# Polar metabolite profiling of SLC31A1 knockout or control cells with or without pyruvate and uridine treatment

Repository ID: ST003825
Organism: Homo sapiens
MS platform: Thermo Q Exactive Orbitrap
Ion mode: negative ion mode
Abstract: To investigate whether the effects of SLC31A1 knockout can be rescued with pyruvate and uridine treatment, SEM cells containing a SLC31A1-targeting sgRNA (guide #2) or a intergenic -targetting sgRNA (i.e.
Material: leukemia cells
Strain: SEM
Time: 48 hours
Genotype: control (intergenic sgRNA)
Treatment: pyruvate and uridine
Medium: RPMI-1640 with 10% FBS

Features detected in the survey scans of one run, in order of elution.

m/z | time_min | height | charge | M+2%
161.958 | 18.36 | 3.4e5 | - | -
328.850 | 18.36 | 3.2e5 | 1 | -
554.756 | 18.36 | 2.7e5 | 1 | -
994.592 | 18.36 | 8.6e4 | - | -
700.715 | 18.36 | 8.4e4 | - | -
490.780 | 18.36 | 8.3e4 | - | -
300.872 | 18.36 | 7.6e4 | - | -
758.701 | 18.36 | 7.6e4 | - | -
325.868 | 18.36 | 7.5e4 | - | -
660.721 | 18.38 | 2.2e5 | - | -
594.748 | 18.38 | 1.5e5 | - | -
488.782 | 18.39 | 3.5e5 | - | -
180.952 | 18.39 | 1.4e5 | - | -
384.816 | 18.39 | 1.3e5 | - | -
888.626 | 18.39 | 1.2e5 | - | -
680.719 | 18.39 | 1.0e5 | 1 | -
610.724 | 18.39 | 8.8e4 | - | -
425.828 | 18.39 | 7.1e4 | - | -
72.970 | 18.41 | 9.8e5 | - | -
448.790 | 18.41 | 5.7e5 | 1 | 20
782.662 | 18.41 | 1.1e5 | - | -
493.785 | 18.41 | 1.0e5 | - | -
95.986 | 18.44 | 1.4e6 | - | -
342.826 | 18.44 | 7.3e5 | 1 | 20
382.818 | 18.44 | 5.8e5 | - | -
198.905 | 18.44 | 4.6e5 | - | -
118.958 | 18.44 | 2.3e5 | - | -
184.930 | 18.44 | 1.6e5 | - | -
238.859 | 18.44 | 1.3e5 | - | -
200.942 | 18.44 | 1.1e5 | - | -
379.834 | 18.44 | 8.3e4 | - | -
285.875 | 18.44 | 7.5e4 | - | -
692.670 | 18.44 | 7.3e4 | 1 | -
276.854 | 18.46 | 6.5e5 | 1 | 20
139.976 | 18.46 | 1.3e6 | - | -
160.950 | 18.46 | 1.0e6 | - | -
194.908 | 18.46 | 4.0e5 | - | -
398.792 | 18.46 | 1.8e5 | - | -
358.800 | 18.46 | 1.5e5 | - | -
570.730 | 18.46 | 1.5e5 | - | -
676.697 | 18.46 | 1.5e5 | - | -
141.974 | 18.46 | 1.1e5 | - | -
304.870 | 18.46 | 9.7e4 | - | -
97.984 | 18.46 | 9.7e4 | - | -
464.764 | 18.48 | 2.2e5 | 1 | -
236.861 | 18.49 | 5.6e5 | - | -
119.002 | 18.49 | 1.6e5 | - | -
904.600 | 18.49 | 7.9e4 | - | -
721.691 | 18.49 | 7.0e4 | - | -
504.756 | 18.51 | 1.4e5 | - | -
154.916 | 18.52 | 3.1e5 | - | -
798.635 | 18.52 | 7.2e4 | - | -
440.803 | 18.54 | 1.1e5 | 1 | -
74.968 | 18.54 | 7.8e4 | - | -
607.736 | 18.54 | 7.0e4 | - | -
162.948 | 18.54 | 7.0e4 | - | -
750.715 | 18.80 | 1.1e5 | - | -
656.756 | 18.82 | 7.8e4 | 1 | -
697.730 | 18.82 | 7.0e4 | 1 | -
562.801 | 18.85 | 1.4e5 | - | -
856.680 | 18.85 | 1.3e5 | 1 | -
355.873 | 18.87 | 1.8e5 | - | -
636.760 | 18.87 | 7.2e4 | 1 | -
681.758 | 18.87 | 7.1e4 | - | -
347.886 | 18.87 | 1.4e5 | - | -
400.868 | 18.90 | 4.9e5 | - | -
408.855 | 18.90 | 2.0e5 | - | -
734.738 | 18.90 | 1.1e5 | - | -
648.770 | 18.90 | 7.0e4 | 1 | -
628.774 | 18.95 | 1.8e5 | 1 | 11
440.861 | 18.95 | 2.1e5 | - | -
840.707 | 18.95 | 1.0e5 | - | -
612.800 | 18.95 | 9.7e4 | - | -
375.869 | 18.98 | 1.5e5 | - | -
506.832 | 18.98 | 1.3e5 | 1 | -
367.883 | 18.98 | 1.0e5 | - | -
111.009 | 19.00 | 4.2e5 | 1 | -
89.024 | 19.29 | 4.0e5 | - | -
112.988 | 19.42 | 8.1e4 | - | -
105.019 | 19.55 | 3.2e5 | - | -
112.988 | 19.55 | 7.8e4 | - | -
117.019 | 19.71 | 3.2e5 | - | -
123.999 | 19.71 | 2.2e5 | - | -
99.009 | 19.76 | 4.0e5 | - | -
123.999 | 19.92 | 2.1e5 | - | -
